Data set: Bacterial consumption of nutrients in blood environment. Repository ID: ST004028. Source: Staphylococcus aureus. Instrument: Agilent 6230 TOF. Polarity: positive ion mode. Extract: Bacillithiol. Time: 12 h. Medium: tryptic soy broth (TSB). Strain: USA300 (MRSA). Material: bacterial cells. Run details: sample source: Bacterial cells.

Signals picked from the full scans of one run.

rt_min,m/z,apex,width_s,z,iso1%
13.96,768.539,7.3e3,12,1,53
13.98,384.779,4.4e4,11,2,51
13.98,389.307,1.2e4,10,-,-
13.98,487.310,8.4e3,10,-,-
13.98,318.236,6.0e3,19,-,-
14.01,337.312,1.8e4,7,-,-
14.01,177.082,1.2e4,18,-,-
14.01,322.246,6.3e3,21,-,-
14.03,321.247,1.1e4,12,-,-
14.03,132.614,5.5e3,10,-,-
14.05,258.045,6.1e3,37,-,-
14.06,219.162,5.5e3,6,-,-
14.08,882.568,1.4e4,14,-,-
14.10,425.782,3.7e4,11,2,52
14.10,850.542,2.1e4,11,1,53
14.10,322.187,1.2e4,52,-,-
14.10,394.254,6.2e3,60,-,-
14.11,201.182,9.0e3,46,-,-
14.11,227.129,6.8e3,95,-,-
14.11,399.250,5.7e3,25,-,-
14.13,213.114,8.4e3,30,-,-
14.13,120.068,8.4e3,9,-,-
14.15,403.325,1.4e4,12,-,-
14.16,393.304,8.0e3,14,-,-
14.20,242.089,1.5e4,19,-,-
14.20,195.125,6.5e3,17,-,-
14.20,245.062,5.5e3,13,-,-
14.21,226.193,6.0e3,7,-,-
14.23,209.083,7.6e3,41,-,-
14.23,391.788,7.4e3,12,-,-
14.25,308.251,5.5e3,6,-,-
14.26,139.564,3.4e4,9,-,-
14.26,463.809,6.9e3,25,2,60
14.26,185.071,6.4e3,77,-,-
14.28,295.219,8.6e3,13,-,-
14.30,144.120,6.7e3,55,-,-
14.33,91.073,8.0e3,66,-,-
14.36,237.187,6.2e3,12,-,-
14.40,369.233,9.9e3,52,-,-
14.40,448.804,6.9e3,17,-,-
14.41,205.161,1.1e4,12,-,-
14.45,213.116,7.6e3,13,-,-
14.46,224.183,7.2e3,17,-,-
14.46,185.072,5.9e3,59,-,-
14.50,235.142,5.5e3,5,-,-
14.53,177.087,1.1e4,24,-,-
14.53,184.090,1.0e4,21,-,-
14.53,305.149,6.0e3,20,-,-
14.55,195.123,7.0e3,20,-,-
14.55,243.118,6.7e3,63,-,-
14.56,213.113,8.3e3,25,-,-
14.56,374.170,6.3e3,124,-,-
14.58,361.242,1.5e4,19,-,-
14.58,227.128,7.4e3,11,-,-
14.60,300.163,5.6e3,16,-,-
14.61,242.091,1.5e4,31,-,-
14.61,407.319,8.1e3,20,-,-
14.61,270.152,6.0e3,55,-,-
14.63,103.124,1.1e4,153,-,-
14.63,184.085,7.4e3,9,-,-
14.63,281.177,5.6e3,9,-,-
14.66,144.121,6.4e3,18,-,-
14.71,561.372,6.1e3,15,2,75
14.78,399.253,5.6e3,20,-,-
14.80,144.119,6.7e3,8,-,-
14.81,83.052,1.4e4,21,-,-
14.81,258.044,6.1e3,65,-,-
14.85,209.082,7.1e3,45,-,-
14.86,207.675,7.0e3,15,2,45
14.90,384.163,6.5e3,124,-,-
14.90,351.242,5.6e3,10,-,-
14.91,184.089,9.1e3,44,-,-
14.93,255.120,5.7e3,79,-,-
14.96,351.234,6.0e3,15,-,-
14.98,213.113,8.2e3,11,-,-
15.00,132.112,1.5e4,24,-,-
15.00,171.102,8.6e3,77,-,-
15.01,158.157,1.0e4,166,-,-
15.01,264.107,6.8e3,141,-,-
15.03,242.093,1.5e4,40,-,-
15.06,383.154,2.4e4,125,-,-
15.06,413.228,5.5e3,17,-,-
15.08,91.071,6.9e3,10,-,-
15.13,144.119,6.5e3,14,-,-
15.13,297.065,6.0e3,111,-,-
15.16,195.125,7.3e3,17,-,-
15.18,243.119,6.6e3,12,-,-
15.25,206.070,6.0e3,152,-,-
15.25,425.306,5.7e3,21,-,-
15.30,280.260,7.0e3,37,-,-
15.30,285.095,6.6e3,26,-,-
15.33,113.068,6.4e3,197,-,-
15.33,243.121,6.0e3,5,-,-
15.33,170.090,5.6e3,23,-,-
15.35,526.369,1.1e4,18,2,60
15.35,399.257,6.6e3,17,-,-
15.36,183.090,2.7e4,161,-,-
15.38,583.384,1.7e4,20,2,65
15.38,389.263,1.1e4,20,3,62
15.38,425.299,6.0e3,36,-,-
15.40,242.096,1.2e4,11,-,-
15.40,284.171,9.2e3,113,-,-
15.40,567.371,5.6e3,14,2,62
15.41,144.121,7.6e3,27,-,-
15.45,715.306,1.2e4,104,-,-
15.48,215.131,6.7e3,156,-,-
15.48,195.120,6.5e3,9,-,-
15.50,270.152,7.4e3,48,-,-
15.50,258.042,6.8e3,7,-,-
15.53,369.230,1.1e4,85,-,-
15.56,183.099,2.2e4,61,-,-
15.58,186.153,2.1e4,18,2,32
15.60,443.168,6.4e3,94,-,-
15.61,243.117,7.5e3,15,-,-
15.63,523.176,7.8e3,162,-,-
15.63,217.013,6.9e3,11,-,-
15.65,242.083,1.9e4,7,-,-
15.65,83.046,1.4e4,9,-,-
15.65,185.071,7.9e3,156,-,-
15.65,236.762,6.6e3,12,-,-
15.65,144.116,5.9e3,10,-,-
15.65,84.040,5.7e3,291,-,-
15.65,264.100,5.6e3,11,-,-
15.66,199.998,8.5e3,131,-,-
15.66,305.128,8.4e3,9,-,-
15.66,131.572,7.7e3,134,-,-
15.68,160.178,3.4e4,13,1,12
15.68,177.087,1.3e4,47,-,-
15.68,258.045,8.1e3,85,-,-
15.68,241.027,7.4e3,93,-,-
15.68,191.053,7.1e3,217,-,-
15.70,139.564,3.8e4,10,-,-
15.70,120.067,7.4e3,36,-,-
15.70,279.086,6.2e3,6,-,-
15.73,153.078,6.7e3,508,-,-
15.75,243.056,1.4e4,226,-,-
15.75,177.082,1.3e4,19,-,-
15.78,225.058,5.5e3,166,-,-
15.80,242.087,1.7e4,10,-,-
15.80,209.082,8.0e3,59,-,-
15.88,359.063,6.1e3,100,-,-
15.88,178.148,5.9e3,14,-,-
15.90,285.091,8.8e3,142,-,-
15.90,245.058,7.4e3,35,-,-
15.90,227.127,7.1e3,87,-,-
15.93,91.074,8.4e3,58,-,-
15.95,271.050,7.1e3,7,-,-
15.96,279.098,5.9e3,26,-,-
15.98,255.119,6.1e3,39,-,-
16.00,177.085,1.2e4,47,-,-
16.05,242.091,1.5e4,86,-,-
16.05,399.250,5.8e3,155,-,-
16.06,144.120,7.1e3,24,-,-
16.10,126.063,5.9e3,198,-,-
16.15,223.098,5.5e3,15,-,-
16.16,360.167,6.1e3,39,-,-
16.20,184.098,6.5e3,26,-,-
16.30,221.117,7.9e3,8,-,-
16.31,177.088,1.2e4,15,-,-
16.35,225.059,5.5e3,29,-,-
16.35,255.115,5.4e3,5,-,-
16.38,83.049,1.4e4,261,-,-
16.41,285.087,7.1e3,11,-,-
16.45,91.071,7.6e3,7,-,-
16.50,200.004,8.4e3,12,-,-
16.50,209.080,7.1e3,17,-,-
16.53,120.068,6.6e3,26,-,-
16.53,178.144,5.9e3,12,-,-
16.55,200.000,8.8e3,20,-,-
16.56,279.066,7.6e3,9,-,-
16.58,217.016,5.6e3,7,-,-
16.65,245.055,6.4e3,10,-,-
16.66,285.087,6.5e3,7,-,-
16.66,227.128,6.4e3,15,-,-
16.68,83.048,1.3e4,11,-,-
16.68,255.116,5.8e3,8,-,-
16.68,360.171,5.7e3,16,-,-
16.71,184.093,1.0e4,6,-,-
16.71,200.004,9.2e3,6,-,-
16.73,322.187,1.4e4,401,-,-
16.80,144.120,9.1e3,192,-,-
16.81,279.074,9.0e3,16,-,-
16.85,177.089,1.1e4,24,-,-
16.86,178.148,5.8e3,14,-,-
16.95,279.067,7.8e3,14,-,-
16.96,285.088,6.9e3,11,-,-
17.03,120.067,6.1e3,8,-,-
17.08,360.167,6.5e3,154,-,-
17.08,279.097,5.5e3,11,-,-
17.24,209.082,6.7e3,52,-,-
17.26,148.579,1.0e4,61,-,-
17.26,285.091,8.3e3,119,-,-
17.28,245.056,7.3e3,46,-,-
17.29,221.118,7.0e3,25,-,-
17.34,279.066,7.5e3,6,-,-
17.43,242.093,1.4e4,8,-,-
17.53,217.013,6.2e3,25,-,-
17.54,227.126,6.9e3,89,-,-
17.58,242.090,1.5e4,9,-,-
17.58,191.053,5.8e3,73,-,-
17.59,204.013,5.5e3,134,-,-
17.61,285.087,6.6e3,15,-,-
17.68,183.096,1.8e4,9,-,-
17.68,217.021,6.1e3,19,-,-
17.69,177.088,1.0e4,49,-,-
17.69,178.144,6.0e3,47,-,-
17.69,271.049,5.5e3,11,-,-
17.86,170.090,5.6e3,14,-,-
17.98,217.015,6.2e3,6,-,-
17.99,184.093,1.1e4,72,-,-
18.04,195.110,6.1e3,7,-,-
18.04,112.059,5.5e3,130,-,-
18.06,183.096,2.0e4,6,-,-
18.11,231.003,5.6e3,372,-,-
18.13,178.145,5.7e3,9,-,-
18.14,182.992,5.6e3,54,-,-
18.16,209.082,7.0e3,71,-,-
18.19,238.112,8.0e3,386,-,-
18.21,148.577,9.1e3,6,-,-
18.26,217.015,5.7e3,12,-,-
18.28,177.091,1.0e4,60,-,-
18.31,217.019,6.1e3,11,-,-
18.43,258.044,9.2e3,365,-,-
18.51,242.092,1.4e4,96,-,-
18.58,245.055,6.8e3,56,-,-
18.66,200.002,1.1e4,350,-,-
18.71,195.112,5.6e3,11,-,-
18.76,103.091,2.3e4,574,-,-
18.81,131.572,7.1e3,131,-,-
18.81,109.044,6.4e3,12,-,-
18.89,178.149,5.8e3,18,-,-
18.91,500.693,6.8e3,8,-,-
19.03,182.993,5.5e3,57,-,-
19.04,184.094,1.2e4,238,-,-
19.06,195.116,6.3e3,48,-,-
19.06,285.086,6.3e3,9,-,-
19.09,255.122,8.5e3,274,-,-
19.11,360.170,5.8e3,6,-,-
19.19,217.018,6.3e3,20,-,-
19.28,305.128,7.4e3,32,-,-
19.38,120.068,7.1e3,58,-,-
19.43,217.013,5.6e3,20,-,-
19.46,84.040,5.5e3,139,-,-
19.48,285.090,7.3e3,30,-,-
19.58,305.124,7.7e3,6,-,-
19.58,195.122,6.1e3,14,-,-
19.68,209.078,6.1e3,9,-,-
19.74,227.125,6.3e3,13,-,-
19.76,209.083,6.3e3,9,-,-
19.78,177.092,1.0e4,94,-,-
19.78,221.119,7.6e3,81,-,-
19.79,305.128,7.5e3,63,-,-
19.79,217.017,6.1e3,28,-,-
19.84,150.122,5.8e3,11,-,-
19.88,243.057,8.3e3,159,-,-
19.88,360.168,6.0e3,45,-,-
19.93,500.694,7.2e3,8,-,-
20.03,245.056,6.8e3,46,-,-
20.09,120.067,5.9e3,8,-,-
20.09,224.103,5.7e3,11,-,-
20.11,195.117,6.7e3,29,-,-
20.13,217.018,5.5e3,20,-,-
20.16,191.053,5.9e3,197,-,-
20.18,245.058,6.0e3,9,-,-
20.21,83.048,1.2e4,13,-,-
20.23,209.078,5.7e3,12,-,-
20.34,156.075,6.1e3,52,-,-
20.38,245.056,6.6e3,24,-,-
20.39,209.082,6.3e3,10,-,-
20.44,360.173,5.7e3,7,-,-
20.46,242.094,1.4e4,34,-,-
20.48,279.073,8.9e3,168,-,-
20.48,285.087,6.2e3,15,-,-
20.48,204.014,5.6e3,42,-,-
20.54,399.251,5.7e3,86,-,-
20.56,195.119,6.2e3,11,-,-
20.61,209.084,6.7e3,8,-,-
20.69,185.071,7.8e3,318,-,-
20.71,360.167,6.6e3,56,-,-
20.76,305.121,6.2e3,11,-,-
20.78,245.061,5.7e3,10,-,-
20.79,195.117,6.6e3,55,-,-
20.81,150.124,6.8e3,13,-,-
20.84,279.067,8.5e3,6,-,-
20.84,144.120,8.5e3,106,-,-
20.86,209.078,5.8e3,12,-,-
20.89,183.096,2.1e4,14,-,-
20.91,177.092,1.0e4,48,-,-
20.91,260.091,5.8e3,98,-,-
20.99,193.157,5.7e3,77,-,-
21.04,178.136,7.3e3,21,-,-
21.08,120.067,7.2e3,27,-,-
21.11,245.055,6.4e3,17,-,-
21.11,217.015,5.6e3,25,-,-
21.14,170.090,5.8e3,78,-,-
21.17,103.124,1.0e4,14,-,-
21.24,305.122,6.4e3,9,-,-
21.26,305.129,7.2e3,17,-,-
21.34,144.120,8.4e3,16,-,-
21.44,178.136,8.0e3,41,-,-
21.46,360.169,6.0e3,23,-,-
21.51,255.122,8.3e3,26,-,-
21.59,209.082,6.6e3,15,-,-
21.59,245.054,6.5e3,12,-,-
21.62,305.122,7.1e3,8,-,-
21.64,103.123,9.9e3,35,-,-
21.67,295.218,7.8e3,7,-,-
21.67,221.120,7.2e3,171,-,-
21.72,209.079,5.7e3,13,-,-
21.72,370.222,5.5e3,88,-,-
21.74,285.092,6.9e3,35,-,-
21.87,285.088,6.2e3,34,-,-
21.91,195.118,6.7e3,25,-,-
21.92,245.058,6.3e3,25,-,-
21.97,217.012,5.8e3,17,-,-
22.07,120.067,6.3e3,12,-,-
22.09,209.085,6.2e3,8,-,-
22.09,156.076,5.7e3,208,-,-
22.11,177.092,1.0e4,39,-,-
22.11,280.194,5.5e3,59,-,-
22.12,83.052,1.4e4,11,-,-
22.12,178.135,7.9e3,7,-,-
22.12,195.115,6.7e3,8,-,-
22.17,103.124,1.0e4,7,-,-
22.19,209.079,6.2e3,14,-,-
22.21,195.119,6.9e3,39,-,-
22.29,120.568,5.7e3,72,-,-
22.29,153.080,5.7e3,17,-,-
22.39,285.090,7.0e3,21,-,-
22.42,242.093,1.4e4,102,-,-
22.42,103.125,1.0e4,12,-,-
22.46,132.110,1.4e4,9,-,-
22.47,500.694,7.6e3,25,-,-
22.49,305.129,7.2e3,47,-,-
22.52,217.015,6.6e3,16,-,-
22.52,245.062,5.9e3,10,-,-
22.56,227.128,7.5e3,295,-,-
22.59,243.057,7.9e3,73,-,-
22.64,144.120,7.7e3,125,-,-
22.74,103.124,1.0e4,20,-,-
22.74,305.129,7.3e3,14,-,-
22.79,170.090,5.5e3,39,-,-
22.86,245.059,6.4e3,40,-,-
22.87,209.078,5.7e3,14,-,-
22.89,209.084,6.0e3,29,-,-
22.91,242.094,1.4e4,61,-,-
22.91,120.068,7.8e3,37,-,-
22.91,238.114,6.1e3,14,-,-
22.92,217.016,6.0e3,30,-,-
22.94,178.136,8.2e3,25,-,-
23.01,245.053,6.1e3,9,-,-
23.04,285.084,5.9e3,12,-,-
23.07,178.133,8.3e3,10,-,-
23.07,305.122,7.0e3,12,-,-
23.12,285.088,6.4e3,12,-,-
23.14,178.134,8.3e3,12,-,-
23.17,103.123,9.4e3,11,-,-
23.17,195.117,6.5e3,29,-,-
23.21,209.081,6.9e3,15,-,-
23.29,184.094,1.2e4,73,-,-
23.31,217.012,5.5e3,28,-,-
23.39,500.694,6.7e3,6,-,-
23.41,238.112,7.5e3,44,-,-
23.49,209.083,6.8e3,10,-,-
23.51,500.694,7.3e3,7,-,-
23.52,170.091,5.6e3,10,-,-
23.56,195.116,6.2e3,25,-,-
23.57,224.096,6.1e3,28,-,-
23.61,184.094,1.1e4,5,-,-
23.61,305.124,7.0e3,22,-,-
23.67,178.137,7.5e3,9,-,-
23.69,144.117,7.9e3,8,-,-
23.82,500.694,7.6e3,14,-,-
23.82,209.078,5.8e3,16,-,-
